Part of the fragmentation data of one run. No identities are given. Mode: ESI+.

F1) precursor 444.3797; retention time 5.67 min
peaks:
  184.182: 3
  221.182: 4
  223.273: 3
  226.777: 7
  230.091: 3
  240.909: 4
  243.048: 9
  275.000: 3
  276.875: 9
  286.143: 13
  307.772: 7
  308.945: 24
  311.337: 22
  336.963: 29
  356.000: 3
  375.798: 85
  376.931: 84
  384.122: 9
  388.273: 3
  398.032: 9
  399.263: 21
  402.687: 8
  426.134: 7
  427.146: 100

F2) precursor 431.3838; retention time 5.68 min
peaks:
  117.078: 4
  131.171: 7
  147.126: 3
  163.128: 8
  173.107: 28
  175.113: 5
  191.203: 8
  193.236: 1
  209.099: 8
  217.059: 5
  226.158: 7
  226.849: 16
  228.162: 22
  243.859: 100
  271.733: 4
  294.895: 17
  302.800: 5
  304.854: 4
  340.999: 3
  341.996: 10
  342.997: 36
  359.913: 2
  362.715: 76
  368.405: 1
  370.918: 2
  372.229: 1
  384.931: 5
  413.279: 2

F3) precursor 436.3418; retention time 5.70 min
peaks:
  216.045: 1
  222.976: 18
  300.954: 1
  308.224: 1
  367.955: 6
  368.878: 7
  390.789: 100
  391.349: 26
  418.005: 2
  419.140: 3

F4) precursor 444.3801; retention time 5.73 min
peaks:
  185.000: 4
  216.137: 9
  272.046: 12
  282.182: 3
  293.862: 10
  307.909: 4
  311.232: 100
  316.776: 7
  328.878: 10
  330.218: 9
  332.000: 4
  358.321: 11
  375.818: 3
  376.810: 59
  383.960: 10
  385.953: 25
  387.091: 3
  393.672: 9
  398.970: 13
  409.228: 17
  425.673: 11
  426.715: 45
  427.364: 19

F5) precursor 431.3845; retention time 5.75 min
peaks:
  117.140: 2
  149.134: 1
  158.168: 2
  175.036: 9
  191.215: 8
  208.003: 1
  209.155: 16
  216.228: 1
  216.984: 3
  225.964: 12
  226.943: 19
  228.228: 31
  242.865: 3
  243.927: 83
  256.004: 2
  271.987: 3
  292.070: 2
  294.912: 18
  303.042: 1
  305.074: 2
  341.046: 3
  341.978: 2
  342.943: 43
  349.777: 1
  359.171: 1
  362.710: 100
  364.040: 3
  371.030: 2
  373.108: 2
  384.995: 2
  385.771: 4
  413.172: 4
  414.237: 1

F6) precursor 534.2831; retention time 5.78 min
peaks:
  199.216: 13
  248.182: 5
  269.220: 14
  304.050: 11
  321.138: 16
  397.675: 13
  398.950: 13
  400.000: 5
  451.920: 25
  466.002: 100
  466.835: 57
  473.455: 6
  506.455: 6
  515.818: 6

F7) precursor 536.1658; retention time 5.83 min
peaks:
  221.147: 2
  281.014: 48
  298.327: 4
  298.889: 1
  467.917: 3
  502.865: 32
  518.156: 4
  518.807: 100

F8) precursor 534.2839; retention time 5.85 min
peaks:
  177.000: 5
  320.858: 23
  359.364: 4
  385.855: 10
  388.947: 9
  397.901: 23
  434.239: 12
  445.416: 9
  453.545: 5
  455.781: 9
  465.796: 100
  466.826: 43
  487.905: 63
  517.229: 11

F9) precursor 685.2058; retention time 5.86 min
peaks:
  190.865: 1
  207.182: 3
  221.145: 4
  222.045: 3
  267.058: 6
  268.013: 2
  281.091: 3
  341.143: 23
  342.067: 15
  355.095: 25
  356.070: 31
  359.734: 2
  429.021: 63
  429.886: 100
  444.867: 1
  445.833: 7
  503.863: 2
  548.752: 6
  564.038: 2
  576.492: 2
  577.501: 1
  616.497: 14
  641.959: 1
  667.358: 2
  667.867: 2

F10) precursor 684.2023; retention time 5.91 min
peaks:
  221.094: 2
  224.765: 1
  267.069: 4
  281.096: 4
  340.969: 29
  355.026: 17
  428.941: 100
  444.963: 2
  615.640: 1
  637.833: 2
  666.197: 1
  666.746: 2

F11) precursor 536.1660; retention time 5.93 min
peaks:
  221.173: 3
  280.990: 57
  298.821: 4
  414.999: 2
  467.795: 2
  502.346: 3
  502.951: 36
  517.974: 2
  518.753: 100

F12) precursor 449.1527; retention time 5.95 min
peaks:
  225.141: 1
  234.954: 1
  236.015: 100
  312.972: 4
  319.166: 2
  322.223: 2
  380.899: 21
  388.408: 1
  388.993: 4
  391.370: 3
  403.030: 13
  415.769: 1
  431.496: 2
  433.014: 11
  440.145: 7

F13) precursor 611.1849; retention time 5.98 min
peaks:
  221.140: 7
  222.092: 6
  267.026: 7
  267.933: 6
  281.101: 11
  282.082: 4
  296.154: 1
  299.803: 1
  354.995: 64
  356.009: 100
  371.001: 5
  372.000: 10
  415.992: 1
  474.808: 3
  542.689: 4
  577.907: 3
  593.432: 4
  593.998: 1

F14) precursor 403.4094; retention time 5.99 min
peaks:
  190.114: 10
  206.996: 7
  226.872: 4
  232.910: 7
  238.091: 2
  240.867: 5
  258.860: 4
  266.894: 11
  276.816: 13
  283.040: 11
  299.273: 3
  317.960: 5
  328.905: 9
  333.727: 2
  334.858: 100
  345.304: 5
  356.777: 5
  361.818: 2
  367.909: 2
  384.884: 19
  386.182: 10

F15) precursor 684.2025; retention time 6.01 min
peaks:
  207.078: 2
  221.204: 2
  267.061: 3
  280.986: 4
  295.085: 2
  340.924: 39
  355.039: 19
  359.000: 1
  428.918: 100
  445.002: 1
  547.773: 2
  639.913: 1
  666.814: 3

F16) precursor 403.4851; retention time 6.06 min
peaks:
  145.129: 5
  175.042: 11
  187.953: 11
  189.967: 40
  192.102: 15
  220.221: 6
  227.050: 7
  266.993: 23
  277.043: 7
  283.271: 8
  284.333: 24
  320.950: 8
  322.000: 2
  329.233: 5
  333.960: 5
  334.949: 100
  336.727: 3
  344.224: 5
  345.055: 16
  356.859: 6
  357.727: 2
  360.042: 6
  371.455: 2
  385.180: 24

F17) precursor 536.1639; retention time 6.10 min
peaks:
  280.999: 51
  296.996: 2
  298.775: 4
  428.844: 1
  467.880: 3
  502.846: 36
  518.125: 5
  518.793: 100

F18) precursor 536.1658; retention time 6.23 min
peaks:
  221.122: 2
  281.033: 57
  296.907: 2
  298.064: 1
  298.894: 3
  467.810: 2
  502.844: 43
  517.597: 1
  518.783: 100

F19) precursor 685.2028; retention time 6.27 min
peaks:
  221.274: 2
  267.085: 10
  282.079: 4
  341.049: 25
  341.945: 18
  355.131: 19
  356.038: 13
  428.995: 47
  429.943: 100
  504.222: 1
  548.861: 4
  570.502: 1
  577.865: 3
  600.045: 1
  616.238: 1
  616.957: 3

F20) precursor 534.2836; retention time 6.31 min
peaks:
  304.091: 7
  321.008: 48
  397.850: 70
  407.818: 7
  448.805: 36
  456.909: 7
  465.789: 100
  466.679: 55
  474.036: 19
  478.327: 18
  488.070: 43
  489.182: 7
  498.874: 27
  516.228: 19
  517.356: 41

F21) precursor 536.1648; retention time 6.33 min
peaks:
  221.131: 2
  281.013: 53
  296.913: 2
  415.142: 2
  467.869: 2
  502.821: 34
  518.789: 100

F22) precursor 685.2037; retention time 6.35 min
peaks:
  221.224: 2
  235.136: 2
  267.015: 6
  268.132: 2
  281.042: 7
  325.029: 3
  341.100: 37
  342.099: 33
  355.116: 17
  356.130: 12
  359.412: 2
  370.946: 1
  429.033: 52
  430.034: 100
  548.750: 13
  616.694: 8
  617.318: 2
  638.726: 5
  667.659: 7

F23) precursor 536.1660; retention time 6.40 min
peaks:
  221.031: 4
  280.973: 59
  298.709: 6
  467.478: 1
  489.748: 2
  502.822: 44
  518.727: 100
  519.261: 20

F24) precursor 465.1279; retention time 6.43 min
peaks:
  241.182: 2
  250.909: 2
  283.272: 24
  291.273: 2
  303.082: 12
  310.769: 5
  317.000: 2
  328.675: 5
  339.000: 2
  348.860: 5
  353.091: 2
  380.182: 2
  389.273: 3
  396.883: 100
  397.455: 2
  405.010: 12
  418.984: 54
  420.043: 5
  429.182: 2
  430.312: 5
  447.280: 25
  448.029: 61

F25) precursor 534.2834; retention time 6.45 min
peaks:
  261.000: 5
  265.273: 4
  277.091: 4
  298.909: 3
  316.909: 4
  320.861: 8
  325.135: 10
  361.946: 9
  393.909: 4
  397.820: 15
  407.364: 4
  452.182: 3
  465.705: 100
  466.685: 20
  473.499: 9
  475.311: 14
  477.273: 3
  488.092: 11
  489.818: 5
  503.962: 7
  516.878: 17

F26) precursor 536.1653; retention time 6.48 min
peaks:
  221.146: 3
  281.022: 49
  298.755: 5
  415.329: 1
  467.717: 3
  502.811: 41
  518.763: 100

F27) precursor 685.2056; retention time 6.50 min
peaks:
  177.230: 2
  221.264: 3
  222.185: 6
  267.264: 6
  285.091: 1
  325.954: 3
  341.142: 29
  342.076: 34
  354.992: 20
  356.066: 22
  359.089: 3
  428.955: 65
  430.019: 100
  446.221: 3
  548.753: 8
  558.642: 3
  616.685: 16
  667.605: 10

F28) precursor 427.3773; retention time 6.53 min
peaks:
  129.141: 43
  153.046: 1
  185.045: 1
  225.782: 1
  254.739: 3
  268.858: 100
  287.178: 34
  290.916: 9
  315.091: 4
  324.324: 1
  325.136: 1
  358.866: 22
  359.869: 4
  369.359: 4
  380.733: 2
  381.728: 3
  382.930: 3
  399.007: 2
  409.336: 7
  410.038: 1
  418.142: 2

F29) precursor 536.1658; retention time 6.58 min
peaks:
  221.122: 1
  281.001: 59
  415.024: 1
  502.857: 40
  503.385: 2
  518.748: 100
  519.312: 5

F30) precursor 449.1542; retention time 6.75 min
peaks:
  154.042: 1
  195.044: 1
  236.011: 100
  312.988: 6
  323.049: 2
  380.863: 17
  390.048: 2
  402.891: 10
  406.219: 2
  425.772: 1
  432.979: 7
  439.517: 4

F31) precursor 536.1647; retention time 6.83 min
peaks:
  221.087: 3
  265.220: 1
  281.037: 54
  298.683: 5
  415.068: 1
  467.668: 2
  502.202: 2
  502.848: 35
  517.956: 1
  518.795: 100

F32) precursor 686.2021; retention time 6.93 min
peaks:
  192.909: 1
  209.182: 1
  221.140: 2
  269.140: 4
  278.727: 1
  297.182: 1
  327.087: 4
  340.963: 21
  342.123: 10
  343.016: 23
  355.076: 11
  356.167: 8
  357.046: 12
  370.977: 2
  429.067: 35
  430.007: 37
  430.868: 100
  447.144: 3
  468.093: 5
  543.768: 2
  549.678: 6
  601.782: 2
  617.597: 6
  625.678: 2
  668.810: 5

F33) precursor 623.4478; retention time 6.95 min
peaks:
  184.038: 100
  185.030: 16
  486.912: 18
  540.810: 4
  554.771: 28
  561.772: 1
  562.589: 2
  576.498: 2
  606.231: 1

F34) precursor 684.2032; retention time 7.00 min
peaks:
  206.996: 2
  221.189: 4
  267.065: 5
  281.091: 4
  295.148: 1
  341.039: 19
  354.984: 33
  358.086: 1
  428.929: 100
  429.455: 2
  445.131: 2
  616.015: 2

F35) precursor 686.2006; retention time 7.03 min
peaks:
  207.047: 7
  222.050: 2
  267.042: 2
  281.138: 2
  323.052: 2
  341.104: 14
  342.039: 10
  343.056: 18
  355.146: 14
  356.171: 7
  357.058: 17
  428.971: 47
  429.955: 35
  431.017: 100
  549.402: 3
  615.545: 1
  617.606: 6
  650.636: 1
  668.727: 7

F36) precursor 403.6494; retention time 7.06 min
peaks:
  171.182: 2
  187.942: 3
  189.999: 7
  239.182: 2
  247.235: 5
  258.000: 2
  266.973: 32
  268.182: 2
  275.226: 4
  276.858: 4
  284.301: 23
  296.000: 2
  298.727: 2
  312.091: 2
  319.959: 6
  327.727: 2
  328.911: 21
  334.841: 100
  344.313: 4
  344.977: 16
  356.933: 14
  358.230: 3
  359.801: 8
  360.318: 4
  363.364: 2
  385.091: 6

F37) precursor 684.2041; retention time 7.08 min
peaks:
  221.098: 4
  266.897: 5
  281.209: 3
  325.059: 2
  341.107: 29
  355.076: 22
  358.417: 4
  358.945: 1
  428.967: 100
  445.105: 1
  615.711: 1
  666.720: 2

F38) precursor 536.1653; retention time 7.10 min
peaks:
  280.964: 63
  298.673: 4
  341.025: 1
  467.911: 4
  502.821: 48
  503.384: 2
  518.163: 3
  518.792: 100

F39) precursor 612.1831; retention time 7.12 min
peaks:
  178.857: 1
  221.223: 9
  222.237: 1
  223.158: 5
  267.027: 11
  269.059: 4
  281.189: 10
  282.278: 1
  283.077: 8
  299.040: 1
  354.993: 67
  355.994: 39
  356.986: 100
  371.756: 2
  373.105: 2
  434.870: 1
  504.739: 2
  543.752: 8
  565.862: 3
  578.400: 2
  578.952: 1
  583.771: 1
  590.581: 1
  595.318: 7

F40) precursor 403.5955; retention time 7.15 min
peaks:
  190.091: 2
  200.909: 2
  217.000: 2
  232.273: 2
  232.909: 2
  241.039: 5
  257.273: 2
  257.953: 4
  266.834: 26
  277.100: 18
  285.143: 6
  287.044: 4
  322.273: 3
  328.932: 17
  334.926: 100
  335.828: 32
  343.139: 5
  357.190: 20
  357.915: 13
  371.134: 4
  385.200: 37
  385.953: 11
  386.455: 2

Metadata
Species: Mus musculus
Mass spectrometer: LTQ-FT Thermo Scientific
Treatment: fed normal chow diet
Material: hepatocyte lipid droplets
Genotype: wild type
Method: TG positive mode LC-MS, LTQ ion trap
Dataset: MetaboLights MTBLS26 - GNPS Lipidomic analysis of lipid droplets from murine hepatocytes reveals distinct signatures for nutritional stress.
